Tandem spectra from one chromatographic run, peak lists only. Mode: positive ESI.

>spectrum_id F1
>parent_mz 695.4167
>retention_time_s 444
m/z       Relative
695.4174  999
184.0744  335
693.3960  286
510.7180  260
231.1077  210
234.7587  210
489.3181  207
249.1740  197
462.8537  197
518.8367  191
384.2339  184
589.7872  171
634.4941  171
309.1291  168
558.3146  168
440.8360  164
639.4013  161
692.3535  158
383.2008  151
692.4530  145
538.7850  141
648.7856  141
609.7943  138
493.8365  135
500.1811  135
463.8476  128
312.2582  125
444.1265  122

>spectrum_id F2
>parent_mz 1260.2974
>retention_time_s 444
m/z       Relative
339.2921  999
340.2969  566
944.0076  388
1147.4357 265
629.6258  192
907.6871  189
340.2622  185
1213.1768 182
392.3240  168
1129.6271 133
341.2954  122
945.0160  98
339.2241  94
339.7778  77
340.0457  73
341.0630  66
884.8857  66
837.4153  38

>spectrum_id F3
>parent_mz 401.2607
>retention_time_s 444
m/z       Relative
399.3147  999
357.8744  544
98.9760   540
279.2050  459
297.2113  402
315.2158  379
198.9720  312
300.1535  312
271.1876  303
313.1944  303
341.1794  298
319.1927  294
332.2228  294
161.0320  289
194.0951  289
213.0903  289
368.8912  289
147.0404  284
184.0771  284
115.0072  279
120.9952  275
209.0482  275
264.8409  270
277.8848  270
312.2899  270
95.0809   246
305.8870  246
130.1621  241

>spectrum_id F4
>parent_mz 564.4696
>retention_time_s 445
m/z       Relative
564.4685  999
270.2830  883
271.2851  315
508.4034  250
509.4070  193
174.1117  191
547.4512  173
265.1522  171
356.2836  152
433.8274  140
469.8375  138
222.1214  136
281.0954  124
163.0765  122
402.8877  120
284.1367  116
507.4042  114
382.2586  110
390.4578  110
259.0752  108
325.2192  106
465.3408  104
95.0499   100
506.9560  100
562.4840  100
193.1223  97
370.8623  97
458.8462  97

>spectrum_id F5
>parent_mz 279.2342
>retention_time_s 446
m/z       Relative
109.1047  999
131.0879  983
95.0868   569
104.0609  553
149.0226  553
173.1336  546
134.9406  484
107.0854  438
212.9289  438
202.9103  430
119.1046  423
162.1020  423
163.1197  423
152.9557  415
133.1030  400
176.8986  400
277.1653  400
121.1047  384
235.1217  384
64.9858   377
91.0550   377
161.1330  377
162.1425  369
275.1347  353
194.9362  346
219.0669  323
119.0851  300
105.0744  246

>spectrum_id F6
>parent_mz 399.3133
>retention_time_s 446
m/z       Relative
337.2118  999
263.8734  809
318.8479  773
218.9550  738
245.0382  738
312.8458  726
223.0378  702
315.2193  654
316.8893  654
319.2014  654
299.2388  642
336.8493  642
135.9352  630
262.0467  630
341.2115  630
367.1464  630
163.0206  606
168.1758  606
236.9072  606
276.0697  606
153.0222  583
301.2026  571
338.2095  571
374.8975  571
356.8849  559
174.9978  547
258.8862  547
279.2067  535

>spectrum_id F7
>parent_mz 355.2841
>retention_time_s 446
m/z       Relative
303.1898  999
317.1786  900
274.8929  756
266.9470  747
254.8990  594
234.9355  576
275.8911  576
134.9462  558
115.0350  549
244.2009  549
299.9122  531
336.8895  531
341.2247  531
170.8759  522
317.1409  522
335.1897  522
258.8839  504
273.1378  486
260.1751  459
276.8952  459
197.0816  450
181.0868  441
186.0562  432
291.0045  432
140.0121  423
314.9190  414
125.1013  405
214.8895  405

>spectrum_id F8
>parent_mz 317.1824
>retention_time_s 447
m/z       Relative
317.1866  999
159.1108  223
242.9057  205
128.9899  202
160.9310  202
177.0150  199
105.0050  193
226.1635  193
244.1667  193
226.9274  190
258.1118  182
223.0972  179
247.0330  164
162.0108  161
273.1411  161
107.1017  158
209.0885  158
179.0225  155
274.1189  155
167.0396  152
182.0576  152
193.1619  152
277.1087  152
122.1076  149
314.8590  149
110.9764  146
213.8842  146
294.9047  146

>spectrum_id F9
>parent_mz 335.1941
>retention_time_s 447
m/z       Relative
294.9025  999
312.9138  822
111.0444  681
301.8972  681
185.0153  628
266.1250  583
191.0847  557
111.0822  530
285.1742  530
204.1084  521
288.2070  504
189.0023  486
124.0151  477
268.1678  477
207.0245  469
229.1182  469
259.0399  469
312.9655  469
258.8813  460
267.1637  460
267.1942  460
283.1646  460
269.8717  451
175.9971  442
277.8914  442
303.1815  442
218.0225  433
297.8959  433

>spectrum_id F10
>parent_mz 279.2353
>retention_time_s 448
m/z       Relative
194.9167  999
106.9637  630
133.1051  613
163.1451  588
156.0305  562
95.0887   546
233.1240  537
264.1709  529
159.1007  520
115.0648  504
149.1280  495
224.9232  487
172.0407  479
244.9261  479
134.9443  470
185.9070  453
161.0597  445
170.9617  445
137.0280  428
237.9498  428
109.0988  420
181.9582  395
268.8885  386
212.9190  369
239.9341  369
119.0873  361
142.9783  361
172.9673  353

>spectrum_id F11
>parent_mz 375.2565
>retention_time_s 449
m/z       Relative
294.9074  999
312.9153  645
332.2337  606
330.9215  455
342.1481  376
149.1353  370
123.1236  354
241.0915  354
304.1907  354
326.8975  354
267.1649  348
295.8967  348
348.9551  348
95.0829   342
287.2151  331
270.2118  326
331.9146  320
120.0840  314
303.2473  298
274.9037  292
235.0698  286
335.1858  286
125.0256  275
242.9057  275
355.1200  270
276.8838  264
293.1916  264
286.8875  253

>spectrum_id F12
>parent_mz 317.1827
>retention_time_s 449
m/z       Relative
303.1882  999
286.1853  885
285.1726  869
139.0083  699
165.0291  641
128.9909  617
103.0765  609
282.8767  560
267.1663  552
163.0511  536
142.0470  512
179.0438  503
143.0069  487
186.0562  487
304.1904  479
307.1867  471
134.9408  463
208.9217  455
188.0350  447
271.1792  447
110.9857  439
250.1205  439
180.0945  422
214.9187  398
209.0770  390
138.9356  382
203.9463  374
299.0753  374

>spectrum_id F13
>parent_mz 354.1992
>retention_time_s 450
m/z       Relative
303.1880  999
267.1653  815
285.1796  777
268.1677  330
286.1839  304
304.1911  284
287.1816  222
314.8555  154
332.2239  148
177.0495  144
218.9314  138
309.8854  138
215.1084  132
176.1476  128
306.2317  124
112.9251  122
243.1384  122
305.2364  122
221.0479  120
296.9040  120
227.1043  118
258.8830  118
123.0485  116
139.0482  116
185.0721  114
108.0801  112
294.9071  112
237.1125  110

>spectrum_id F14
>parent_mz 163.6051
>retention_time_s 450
m/z       Relative
135.1063  999
142.9831  443
116.9296  364
134.0979  351
134.9462  331
124.9708  311
136.1116  284
149.1204  245
126.9691  179
103.0705  132
139.9814  126

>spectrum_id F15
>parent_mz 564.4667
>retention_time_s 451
m/z       Relative
564.4669  999
270.2804  406
508.4069  259
330.9231  134
450.3152  118
265.1472  117
246.9266  111
412.8190  111
284.2977  108
285.8636  108
95.0906   106
321.2119  106
523.0884  106
441.7934  103
312.2863  101
257.2684  99
316.8645  99
403.3152  97
265.9237  96
490.4061  94
288.2926  92
380.8669  92
223.1270  90
285.1809  90
484.8205  90
292.2314  89
298.3177  89
450.1570  89

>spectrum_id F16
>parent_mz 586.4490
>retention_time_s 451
m/z       Relative
270.2859  999
586.4508  912
133.0892  757
530.3860  639
464.3278  410
374.3043  391
391.2329  391
197.0509  385
386.0032  379
319.1856  366
552.7466  360
129.9896  335
548.7674  335
531.3798  329
356.8661  323
271.2926  316
280.9787  310
332.3208  298
333.2393  298
252.0979  292
482.4789  285
317.1799  273
514.3359  273
529.3820  273
289.1775  267
303.1746  267
501.4237  261
135.0010  254

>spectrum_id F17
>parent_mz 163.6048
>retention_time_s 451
m/z       Relative
135.1053  999
147.0862  368
149.1178  368
122.1010  363
138.0854  338
133.9782  333
120.0841  293
116.9705  282
148.1147  278
142.0233  267
134.0958  262
135.9607  262
124.9878  242
107.0749  232
104.9479  202

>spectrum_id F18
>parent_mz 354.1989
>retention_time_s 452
m/z       Relative
303.1890  999
285.1779  545
230.9353  406
267.1658  324
121.0674  262
222.8862  254
237.9314  251
109.1032  240
158.9301  229
113.0609  221
184.0798  214
101.0399  210
251.9083  210
225.1172  206
131.0902  203
274.8904  203
135.0827  199
262.9173  195
205.0819  188
135.1174  184
261.1422  181
268.1710  181
187.0647  173
294.9081  170
210.1431  166
162.1375  162
297.1922  162
262.1530  159

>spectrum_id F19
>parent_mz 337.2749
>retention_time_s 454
m/z       Relative
278.8951  999
312.9204  705
183.1252  588
307.8987  529
240.8691  520
216.0142  504
254.8831  504
258.8870  504
277.9113  495
276.8951  462
296.9281  437
140.9603  420
164.9524  420
238.8779  411
259.8606  403
295.9057  395
295.1748  386
157.0190  378
274.9008  378
309.1396  378
162.9164  369
293.9178  369
212.1501  353
152.9557  344
310.9152  344
224.9112  319
251.9462  319
262.8979  302

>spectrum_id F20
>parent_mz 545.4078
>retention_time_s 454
m/z       Relative
545.4081  999
150.9710  254
388.9060  246
135.0063  230
176.1503  222
411.2354  214
152.9656  205
368.9753  205
310.9163  201
386.9891  201
516.3148  201
222.1263  197
372.1474  197
505.2323  197
342.8921  193
244.9230  189
107.9705  185
315.1345  185
505.3620  185
166.0943  177
183.0552  177
385.2450  169
503.2972  169
353.2585  161
237.1094  149
305.2469  149
514.2592  149
380.8553  145

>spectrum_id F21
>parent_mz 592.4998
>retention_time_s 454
m/z       Relative
592.5012  999
363.2557  490
250.1174  463
273.2267  437
335.1202  437
438.8117  430
359.1745  423
353.2697  417
298.3165  370
412.8635  370
437.1915  364
381.3059  357
487.8313  351
589.4300  351
249.1457  344
432.8952  344
505.8409  344
573.1399  344
507.1756  337
572.3302  331
575.3480  331
262.9270  318
436.8420  318
498.3712  318
583.2996  318
252.8821  311
590.9138  311
326.2070  304

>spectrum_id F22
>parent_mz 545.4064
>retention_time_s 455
m/z       Relative
545.4066  999
433.1188  293
452.9948  276
402.8278  255
181.0868  251
343.2202  247
176.1503  242
378.8499  242
433.9932  234
484.7943  234
320.9445  221
150.9661  208
449.8277  204
521.1966  204
434.8394  200
346.8578  196
193.1895  191
504.2039  191
221.1367  187
410.8481  187
488.4205  187
194.0785  179
386.4725  179
386.9735  179
475.3494  179
317.1799  174
454.8434  174
481.3911  174

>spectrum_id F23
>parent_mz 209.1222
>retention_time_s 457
m/z       Relative
107.0852  999
157.1063  639
158.1007  594
132.0878  585
140.9620  567
158.9702  567
105.0682  558
135.1174  522
143.9509  513
176.9864  504
152.9533  495
167.0370  486
98.9744   477
165.1058  477
117.0739  459
125.9843  450
160.9259  450
141.9616  414
169.9069  414
184.1311  414
132.9951  396
194.9088  396
165.0009  387
152.1544  180
161.2088  117

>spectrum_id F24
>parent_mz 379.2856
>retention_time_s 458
m/z       Relative
293.1832  999
311.1930  753
294.9047  518
95.0510   374
119.0829  343
246.8828  343
139.0735  338
312.9237  333
145.1041  328
301.2509  328
262.9237  323
290.1462  323
133.1053  318
337.2001  318
121.0985  307
159.1233  302
275.9441  302
311.9348  302
113.0612  297
316.9106  297
137.0000  287
184.1230  287
284.8839  287
329.1940  287
131.0869  277
278.8873  271
95.0867   266
287.3596  266

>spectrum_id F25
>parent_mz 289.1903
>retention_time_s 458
m/z       Relative
217.1564  999
119.0851  711
129.0406  583
283.0910  583
244.1791  553
239.1548  545
224.1359  530
230.1520  530
283.1312  530
219.0581  522
235.1705  522
143.0783  515
273.1280  484
258.1886  477
171.0919  469
220.9414  469
234.1619  469
172.1060  462
212.9190  462
264.0641  462
145.1012  439
250.9364  439
160.9259  431
104.0609  424
106.0887  424
191.1807  424
211.1146  424
235.9372  424

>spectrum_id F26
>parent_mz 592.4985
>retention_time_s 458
m/z       Relative
592.5018  999
589.4294  445
298.3187  260
222.1263  185
336.2579  173
462.8965  168
135.0503  153
353.3259  153
242.9212  151
310.1517  146
413.2720  139
423.2723  139
163.1426  136
382.2540  134
407.9970  129
474.2913  129
297.2882  126
461.7839  126
191.1397  124
332.9633  124
574.4785  124
327.3438  121
392.2846  121
366.8300  119
392.8603  119
401.8178  119
554.3574  116
504.3514  114

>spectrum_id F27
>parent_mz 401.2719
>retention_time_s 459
m/z       Relative
113.0601  999
401.2708  910
125.0226  858
149.1323  278
109.1047  181
95.0887   173
139.0717  170
304.0623  170
121.1003  163
201.0040  163
251.1066  163
332.8507  163
222.1974  157
133.1053  155
163.0224  152
129.0712  150
131.0868  150
189.1665  150
197.1605  147
95.0557   144
246.9047  144
98.9771   139
188.1169  139
283.2654  139
296.1912  139
103.0543  136
161.1380  134
299.2439  134

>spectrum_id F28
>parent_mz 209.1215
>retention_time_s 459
m/z       Relative
98.9746   999
181.0546  707
157.1063  630
175.0321  569
139.9885  553
154.0011  553
91.0556   546
158.9727  522
188.1223  522
193.0568  515
147.1200  500
164.1125  484
95.0867   438
115.0060  430
157.0165  430
135.1174  423
153.0376  415
112.9949  407
164.0131  407
175.9865  400
151.0028  392
153.0215  392
176.9568  392
166.1174  384
105.0723  377
119.1003  377
119.0590  369
121.1047  369

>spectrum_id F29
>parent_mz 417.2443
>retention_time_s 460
m/z       Relative
295.2000  999
331.2172  984
314.2116  526
265.8556  340
320.9017  320
148.0242  315
223.0913  300
296.2174  300
325.0685  295
165.0935  280
235.1766  280
162.1400  276
281.9001  271
305.1773  271
315.2001  271
332.2294  271
339.2278  271
189.1583  261
321.9971  261
218.1312  251
220.9651  251
300.1845  251
119.0851  236
334.2137  236
355.2213  236
304.8853  231
313.2077  231
178.0944  226

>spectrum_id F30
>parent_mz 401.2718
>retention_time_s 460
m/z       Relative
401.2698  999
125.0223  880
113.0595  859
135.1174  680
375.2251  459
337.2084  454
114.0675  427
319.1878  394
91.0588   378
181.1055  362
181.1243  340
333.8936  340
113.0774  335
131.0835  335
326.8811  335
109.0999  330
145.1017  330
283.2618  330
316.9106  330
195.1279  324
352.1933  319
157.1013  313
167.1090  313
214.9303  313
95.0499   308
126.0271  308
388.2861  308
112.9886  302

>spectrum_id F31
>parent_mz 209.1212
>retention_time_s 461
m/z       Relative
98.9777   999
186.9667  376
125.9910  283
127.0095  283
146.1079  271
161.0471  263
199.0647  247
128.9886  235
93.0715   230
170.9669  230
131.0879  226
147.0163  226
160.1190  226
115.0029  222
115.9697  222
125.9352  218
138.1298  218
205.0933  218
166.9418  214
139.0975  210
122.1032  206
132.0901  206
144.9267  206
165.0188  198
158.9752  194
122.9492  190
128.0208  190
167.1116  190

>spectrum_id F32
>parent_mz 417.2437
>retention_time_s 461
m/z       Relative
313.2074  999
295.1949  978
331.2208  569
302.8905  371
310.3059  303
331.1536  295
173.0603  270
249.9034  261
278.2564  257
166.0610  253
293.1779  249
314.1707  236
314.2090  236
337.2695  236
345.1771  236
131.0081  228
194.9139  223
296.1928  223
349.2228  223
379.8073  219
196.1774  215
322.1257  215
324.9035  215
214.2569  211
295.2842  211
329.1972  211
415.3469  211
188.9230  207

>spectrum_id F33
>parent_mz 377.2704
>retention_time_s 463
m/z       Relative
276.8952  999
311.1900  616
198.9131  602
312.9165  602
294.9025  554
293.1711  506
230.9292  486
234.9332  438
210.0479  431
143.0926  417
258.8842  417
231.0986  410
219.2142  397
262.9366  397
331.2173  397
285.1339  383
328.8976  370
330.9226  370
316.3935  363
204.1851  349
284.0394  349
91.0550   322
192.9489  322
226.9514  322
279.3431  322
293.1302  322
324.8820  322
363.2557  322

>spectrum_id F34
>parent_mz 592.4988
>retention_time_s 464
m/z       Relative
592.4984  999
298.3169  640
433.8440  207
236.1696  186
348.0672  179
469.2252  179
218.9579  176
289.1775  176
528.8027  176
232.9296  173
353.2847  173
480.3655  167
456.1474  161
299.1923  158
413.8588  158
429.2961  158
476.8084  158
406.2823  155
164.0080  152
330.8929  148
362.8613  145
480.8541  145
495.1686  145
284.8785  142
325.2766  139
379.7957  139
472.1785  139
239.0994  136

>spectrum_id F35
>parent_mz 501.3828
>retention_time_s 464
m/z       Relative
501.3801  999
323.0157  150
377.0817  144
309.0941  137
495.5186  135
249.1709  131
161.1052  129
421.8159  116
473.2560  114
111.0465  110
436.8171  110
158.9727  109
217.0421  107
261.0490  103
394.8233  103
214.9333  101
329.1791  101
373.2539  101
426.8749  101
499.2736  101
95.0906   99
423.8089  99
184.0717  97
160.9713  95
345.0107  95
463.3034  92
266.9047  88
319.2318  84

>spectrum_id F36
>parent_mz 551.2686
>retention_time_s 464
m/z       Relative
551.2758  999
523.2949  486
405.2988  307
395.8560  302
508.3775  294
467.1969  276
484.8380  263
230.9353  245
429.0364  241
483.3843  237
344.8777  228
346.8949  228
363.0509  228
479.1231  219
195.1057  215
317.2118  215
524.3044  215
137.1049  206
297.1133  197
397.2551  197
406.2743  197
448.8279  197
411.1708  193
505.2591  193
271.1188  188
287.2009  188
423.4730  188
265.1746  184

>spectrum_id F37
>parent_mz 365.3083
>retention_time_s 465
m/z       Relative
109.1014  999
317.2036  972
281.1824  918
300.8953  846
263.0980  792
309.2726  684
175.1479  594
132.0901  585
321.2405  585
167.1090  576
236.9133  567
121.0992  558
299.1917  549
95.0848   531
93.0687   522
223.0437  513
112.0786  486
232.9235  486
300.3052  486
318.2111  477
176.9091  468
356.2460  468
114.0190  459
285.1776  441
147.1176  432
160.9234  432
305.2364  432
135.1220  423

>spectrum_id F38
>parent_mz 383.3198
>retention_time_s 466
m/z       Relative
95.0883   999
147.1176  940
121.1013  869
280.9186  571
211.1483  493
262.8906  493
299.8674  493
109.0964  460
119.0866  415
107.0882  363
198.9664  363
226.9784  357
91.0531   350
105.0726  350
136.1255  350
175.1427  344
365.1927  344
277.2548  331
233.2213  324
119.0004  318
317.2027  311
133.0984  305
145.1065  305
322.2293  305
260.9236  298
163.1502  272
165.1671  272
312.1984  272

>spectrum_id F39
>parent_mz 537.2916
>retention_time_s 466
m/z       Relative
537.2905  999
509.2961  287
510.2982  125
522.2614  79
508.2759  55
463.2594  54
197.0201  47
337.2074  46
317.2153  43
407.2416  40
220.1759  39
372.8887  38
507.9647  38
534.3456  37
253.1101  36
349.1485  36
183.0632  35
501.1252  34
217.1037  34
219.1769  34
435.2794  34
230.9383  31
368.8339  31
220.9325  30
299.1888  30
456.8150  29
267.1194  29
159.9982  28

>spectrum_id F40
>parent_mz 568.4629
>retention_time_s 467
m/z       Relative
298.3131  999
568.4613  699
299.3187  171
197.0858  162
170.0989  98
565.4758  93
223.1656  91
169.0889  84
441.3167  84
151.1544  82
317.1940  82
316.3085  80
252.1137  79
225.0485  77
371.1729  76
207.1362  72
271.2813  72
289.1514  70
307.1692  70
422.2166  70
297.1749  69
335.2295  69
565.3291  68
286.1362  66
426.8297  66
127.0386  64
226.9544  64
424.8461  64

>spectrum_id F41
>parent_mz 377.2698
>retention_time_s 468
m/z       Relative
312.9129  999
294.9032  706
258.8814  604
258.9118  465
224.8963  452
284.8618  414
302.8935  401
225.0874  395
254.8736  388
310.9338  375
158.9752  369
348.9514  363
113.0605  356
290.9133  331
375.2097  312
292.9054  305
98.9760   299
313.9098  299
111.0843  293
228.9164  293
274.8904  286
311.1935  286
279.2034  280
352.9100  280
230.1466  267
315.2228  261
358.8954  255
365.2346  255

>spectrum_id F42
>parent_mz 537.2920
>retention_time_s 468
m/z       Relative
537.2900  999
509.2917  664
427.8294  351
254.9149  340
437.2997  330
522.5014  319
219.1759  308
366.8757  308
406.8642  308
510.2966  297
220.9414  292
508.2408  286
409.1636  281
511.3115  281
270.9189  275
156.1424  270
204.1482  270
458.2964  270
258.1087  265
381.1544  265
457.3213  265
474.8028  265
421.9386  259
471.1930  248
486.7945  248
511.1679  243
153.0050  238
373.2155  238

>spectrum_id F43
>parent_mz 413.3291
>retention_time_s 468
m/z       Relative
413.3282  999
189.0187  181
254.8767  181
93.0695   176
357.2422  173
109.0984  170
411.2354  165
310.9198  163
300.8849  160
329.2441  155
258.0383  152
267.1584  152
345.2331  146
370.8769  146
134.1060  141
154.9460  141
282.8600  141
302.8628  141
166.0687  136
292.0647  133
313.2085  133
342.2512  133
231.2076  128
319.2038  128
241.0884  123
375.0710  123
232.9934  120
284.8954  120

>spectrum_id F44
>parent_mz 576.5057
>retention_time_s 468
m/z       Relative
576.5065  999
298.3157  755
299.3124  491
219.1781  275
120.9623  130
177.0706  128
260.1751  128
286.9414  128
375.8846  125
464.8339  125
418.8578  119
465.3256  117
437.2289  112
467.9629  110
414.8351  108
220.1759  106
573.8596  106
376.7842  104
432.8041  104
249.1803  102
268.9309  102
525.0429  102
554.2684  102
325.9051  99
465.3590  99
164.0094  97
286.0352  97
293.1132  97

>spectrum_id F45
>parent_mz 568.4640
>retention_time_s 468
m/z       Relative
298.3153  999
267.1389  612
411.3444  542
158.9646  534
362.2361  525
123.0485  517
344.2275  517
340.2292  508
441.2205  491
520.8196  474
246.9391  456
299.3169  456
375.8654  456
287.1774  439
436.8878  431
291.1641  422
226.9514  413
236.1481  413
353.2548  405
289.1585  396
437.1873  396
322.8727  388
384.8779  388
424.8297  379
345.2325  370
387.1849  370
523.2614  370
538.3463  353

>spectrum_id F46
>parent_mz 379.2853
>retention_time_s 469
m/z       Relative
337.2121  999
338.2044  637
319.2014  609
294.9003  599
109.1026  373
299.1854  357
313.2069  335
291.8980  329
312.8704  318
355.2101  313
243.0950  307
292.8918  307
258.8834  302
274.8953  302
281.1889  296
288.1191  296
293.1711  291
303.1399  291
259.8766  285
377.1861  263
142.9997  258
317.9956  258
321.2191  258
360.2578  241
356.2310  236
276.8987  230
296.8903  225
317.1657  225

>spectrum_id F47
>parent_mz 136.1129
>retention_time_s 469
m/z       Relative
121.0904  999
106.0650  705
136.1104  602
120.0832  575
115.0563  472
122.0922  465
134.1014  356

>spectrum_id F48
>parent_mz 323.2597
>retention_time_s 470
m/z       Relative
319.1926  999
147.1176  589
299.1927  486
295.2099  405
235.1980  389
181.0627  346
119.0156  335
245.2283  335
110.9752  330
119.0873  330
215.1084  330
129.9919  324
133.1030  313
254.1116  313
229.0730  302
110.1048  292
281.1817  286
209.1001  275
187.0048  270
313.1591  270
124.1237  265
150.1383  265
228.0951  265
317.1989  259
139.1186  254
179.0038  254
261.1197  248
282.1809  248

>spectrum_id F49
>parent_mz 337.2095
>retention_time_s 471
m/z       Relative
337.2079  999
319.2001  628
299.1952  246
320.2018  235
170.9643  218
199.0706  195
192.9987  192
128.9909  187
171.0346  187
139.0083  184
167.0035  184
97.9688   178
281.1768  175
274.8937  170
255.0833  167
111.1199  164
215.1025  164
247.2332  164
132.0078  159
167.0421  156
154.9559  153
135.9863  150
185.0559  147
143.0021  144
321.2166  144
155.0005  141
208.0825  141
211.1020  141

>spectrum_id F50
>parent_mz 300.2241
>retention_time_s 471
m/z       Relative
119.0843  999
281.1808  979
133.0995  802
147.1161  545
213.0932  506
109.1031  493
91.0588   486
253.1069  486
113.0690  473
249.1151  453
121.1018  447
98.1087   440
167.1450  440
179.1530  421
296.1569  421
123.1169  414
289.1301  414
95.0869   394
123.0838  394
178.1103  394
95.0499   388
209.0857  388
255.1237  388
121.0629  381
163.1464  381
194.9118  381
243.2315  381
107.0934  375

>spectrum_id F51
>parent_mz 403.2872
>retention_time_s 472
m/z       Relative
337.2097  999
319.1974  775
403.2870  274
281.1760  160
317.2033  121
338.2024  106
112.9907  105
189.1172  105
287.0526  105
344.1647  101
263.2401  97
318.2107  97
232.0920  95
320.1926  94
136.0768  91
138.0620  91
171.1439  91
339.2571  89
180.9582  85
275.0753  85
362.9333  85
300.1983  83
142.0268  81
93.0715   78
123.1125  77
173.0603  77
199.0478  77
135.1266  75
